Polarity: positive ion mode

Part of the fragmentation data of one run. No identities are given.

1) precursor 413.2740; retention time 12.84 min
189.022/22
250.973/100
251.972/24
252.953/42
252.976/20
267.005/93
268.003/60
268.992/63
326.967/48
413.274/24

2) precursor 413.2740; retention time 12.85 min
73.050/100
250.973/81
251.974/19
252.951/38
252.971/26
267.006/80
268.003/41
268.995/63
269.988/22
326.976/20

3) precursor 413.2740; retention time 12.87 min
73.050/100
116.051/21
133.011/14
250.974/40
251.971/22
252.957/40
267.004/91
268.005/32
268.984/14
269.000/28

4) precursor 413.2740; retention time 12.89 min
73.049/90
116.056/42
250.970/84
251.977/35
252.960/52
267.003/100
268.001/34
268.996/32
326.971/46
327.978/17

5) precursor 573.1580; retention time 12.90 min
125.099/1
259.091/1
272.977/1
274.095/1
283.069/1
393.226/2
446.389/1
525.296/1
543.144/1
573.157/100

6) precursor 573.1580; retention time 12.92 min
92.909/1
95.088/3
147.066/1
182.098/3
345.226/1
373.427/2
442.804/2
445.293/2
571.618/3
573.156/100

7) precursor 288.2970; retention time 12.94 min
70.068/31
88.079/100
102.094/14
106.090/45
179.002/18
179.079/12
248.991/31
250.977/13
252.954/13
288.295/30

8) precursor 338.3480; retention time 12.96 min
69.073/52
79.057/52
81.073/60
83.088/100
93.073/85
95.089/76
97.068/37
97.104/80
107.089/54
121.104/40

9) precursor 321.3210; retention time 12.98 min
79.056/15
95.089/26
205.019/25
248.995/100
249.993/34
250.982/31
265.025/80
266.023/22
267.012/29
281.056/74

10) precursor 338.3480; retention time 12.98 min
69.073/68
79.057/44
81.073/77
83.089/100
93.073/97
95.089/96
97.068/53
97.104/77
107.089/60
121.105/45

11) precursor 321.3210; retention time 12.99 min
95.086/15
191.006/9
205.022/12
207.031/10
248.993/100
249.993/19
265.025/64
267.009/14
281.060/41
282.058/11

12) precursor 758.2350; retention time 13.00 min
147.070/37
149.049/21
207.037/17
221.090/32
267.005/13
281.057/100
282.058/22
326.973/26
341.024/52
342.024/12

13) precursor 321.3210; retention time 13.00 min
73.050/15
95.089/20
205.024/18
248.993/100
249.994/20
250.987/20
265.026/83
266.023/15
267.020/14
281.055/53

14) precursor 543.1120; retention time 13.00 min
543.109/100
543.170/1

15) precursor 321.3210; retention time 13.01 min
81.075/12
95.088/21
109.106/14
191.006/20
207.038/16
248.995/100
249.995/16
250.982/13
265.023/64
281.058/26

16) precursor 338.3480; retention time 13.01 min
105.073/15
107.090/20
111.085/16
121.105/81
125.101/21
135.120/100
139.116/16
149.136/52
163.152/17
296.337/35

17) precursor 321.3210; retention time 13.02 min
79.057/20
81.074/24
83.089/17
95.088/27
135.121/15
248.995/100
249.994/23
265.023/79
266.028/25
281.053/68

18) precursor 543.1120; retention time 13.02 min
153.034/1
159.110/1
388.442/1
533.474/1
543.110/100

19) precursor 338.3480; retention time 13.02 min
69.073/53
79.057/52
81.073/70
83.089/96
93.073/100
95.089/85
97.068/41
97.104/81
107.089/49
121.105/39

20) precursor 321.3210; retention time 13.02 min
81.073/29
83.089/22
93.073/19
95.090/32
97.104/14
248.995/100
249.993/30
265.025/53
266.026/15
281.055/36

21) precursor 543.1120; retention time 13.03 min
343.227/1
488.194/1
505.255/1
543.111/100

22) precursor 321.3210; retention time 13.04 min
79.058/23
81.072/58
83.088/22
93.073/23
95.089/44
109.103/20
248.994/100
265.027/71
266.031/23
281.055/57

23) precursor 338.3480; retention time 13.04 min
69.073/59
79.057/52
81.073/69
83.089/100
93.073/91
95.089/86
97.068/43
97.104/81
107.089/62
121.105/40

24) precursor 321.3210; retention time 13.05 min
81.073/50
95.089/68
191.005/28
205.021/39
207.036/37
248.996/100
265.027/98
266.030/26
267.016/27
281.062/67

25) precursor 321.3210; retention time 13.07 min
95.090/23
190.999/37
205.020/24
207.040/23
248.995/99
249.993/26
265.025/100
266.023/24
267.025/20
281.058/44

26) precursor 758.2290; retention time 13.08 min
147.069/32
149.049/22
207.037/15
221.090/29
281.057/100
282.058/18
326.973/26
341.024/51
342.025/11
415.044/10

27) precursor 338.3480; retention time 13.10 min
69.073/55
79.057/61
81.074/44
83.088/91
93.073/94
95.089/100
97.068/41
97.105/72
107.089/82
111.082/37

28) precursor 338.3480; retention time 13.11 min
69.072/55
79.057/49
81.073/51
83.089/100
93.074/85
95.089/94
97.067/43
97.104/73
107.089/58
121.103/42

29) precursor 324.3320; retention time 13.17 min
84.085/1
86.100/46
87.102/1
112.079/2
142.126/1
156.141/2
170.159/1
250.987/1
324.332/100

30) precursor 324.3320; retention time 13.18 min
84.084/2
86.100/46
87.103/2
112.081/1
140.110/1
142.125/2
156.141/2
324.332/100

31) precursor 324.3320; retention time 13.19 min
84.085/2
86.099/39
87.103/2
142.127/2
156.143/3
170.156/1
250.970/1
250.994/1
267.015/1
324.332/100

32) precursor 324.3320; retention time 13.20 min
69.074/1
84.084/2
86.100/44
87.103/2
140.110/2
142.128/2
156.139/4
250.998/1
267.016/1
324.333/100

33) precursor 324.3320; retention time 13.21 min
86.100/38
87.103/2
112.081/2
142.126/2
156.144/2
250.974/7
250.996/2
251.968/2
268.990/2
324.332/100

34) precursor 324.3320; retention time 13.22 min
69.075/2
86.100/41
140.113/2
142.128/2
156.145/2
250.965/2
250.990/6
252.955/5
267.019/5
324.332/100

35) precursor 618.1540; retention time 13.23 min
617.148/100
618.148/60

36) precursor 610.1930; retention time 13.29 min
73.050/28
147.070/37
149.049/25
221.090/59
267.005/100
268.005/21
268.989/40
281.057/71
355.077/41
400.992/39

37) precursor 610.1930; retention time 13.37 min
73.050/25
147.069/27
149.049/18
221.090/57
267.005/100
268.006/17
268.989/31
281.058/67
355.077/43
400.992/25

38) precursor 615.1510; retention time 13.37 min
147.069/1
149.044/1
151.050/1
223.084/1
269.008/1
283.057/1
328.948/1
404.998/1
615.150/100

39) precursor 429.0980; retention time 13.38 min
73.050/48
147.070/100
149.049/53
207.038/18
212.242/30
230.254/97
324.991/49
325.991/17
341.022/36
415.151/27

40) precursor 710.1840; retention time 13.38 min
347.229/1
708.180/4
710.180/100

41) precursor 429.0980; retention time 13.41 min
73.050/81
147.071/100
149.050/58
207.036/22
230.253/59
231.257/20
324.990/50
325.998/18
341.028/19
415.156/46

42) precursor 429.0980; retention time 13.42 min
73.047/29
147.069/100
149.048/35
150.048/18
212.248/13
230.254/65
324.995/35
401.137/16
415.153/52
416.162/40

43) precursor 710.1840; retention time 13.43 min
347.224/5
683.467/1
708.181/2
710.180/100

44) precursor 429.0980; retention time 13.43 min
73.050/67
147.069/100
148.070/20
149.049/48
207.039/21
212.239/38
230.253/99
324.991/47
415.154/46
416.160/39

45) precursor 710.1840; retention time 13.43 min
347.225/7
403.260/1
521.255/1
683.497/2
684.495/1
708.174/3
710.179/100

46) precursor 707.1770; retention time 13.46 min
354.384/1
707.180/100

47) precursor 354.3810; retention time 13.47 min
73.048/3
81.071/2
88.079/18
102.094/12
116.111/3
186.190/65
186.227/3
187.192/11
270.276/3
354.380/100

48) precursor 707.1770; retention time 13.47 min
76.048/1
268.990/1
283.049/1
354.380/2
707.180/100

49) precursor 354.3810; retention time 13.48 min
71.089/3
73.050/4
74.064/3
88.079/13
102.096/6
116.110/3
186.190/65
186.227/3
250.970/3
354.379/100

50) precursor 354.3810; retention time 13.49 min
73.051/5
88.079/20
102.092/9
109.108/3
186.190/81
187.192/10
252.945/3
256.267/5
267.005/5
354.378/100

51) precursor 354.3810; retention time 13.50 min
75.022/5
88.080/26
102.095/14
109.105/4
169.005/3
186.189/70
187.191/3
256.913/5
267.007/4
354.382/100

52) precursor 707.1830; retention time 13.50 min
231.108/1
270.016/1
283.046/1
354.376/1
355.377/1
485.119/1
696.400/1
707.180/100

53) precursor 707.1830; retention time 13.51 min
200.063/1
211.093/1
215.092/1
227.071/1
491.186/1
519.354/1
541.659/1
707.179/100

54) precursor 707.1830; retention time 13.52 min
142.158/1
205.147/1
330.960/1
432.114/1
477.327/1
581.366/1
587.397/1
603.389/1
703.428/1
707.180/100

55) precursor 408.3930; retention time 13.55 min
212.205/18
212.243/21
230.250/7
240.237/100
241.243/11
254.251/17
255.257/5
380.397/44
381.405/13
408.389/8

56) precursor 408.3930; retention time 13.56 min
95.091/6
212.207/18
212.241/24
213.247/6
240.238/100
241.241/10
254.256/17
380.395/39
381.398/17
408.391/9

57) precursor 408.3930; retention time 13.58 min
95.090/13
212.206/16
212.243/34
230.250/17
240.238/100
241.241/11
254.253/18
380.393/60
381.397/14
408.390/12

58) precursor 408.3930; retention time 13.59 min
86.062/9
212.208/16
212.242/19
230.251/13
240.237/100
241.242/7
254.245/10
380.397/33
381.399/21
408.392/7

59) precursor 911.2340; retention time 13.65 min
147.070/1
221.093/1
283.054/1
341.022/1
342.028/1
343.014/1
344.016/1
356.074/1
895.641/1
911.229/100

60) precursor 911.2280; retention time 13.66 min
149.045/1
223.084/1
281.057/1
283.050/1
326.986/1
341.025/1
342.021/1
357.071/1
607.613/1
911.228/100
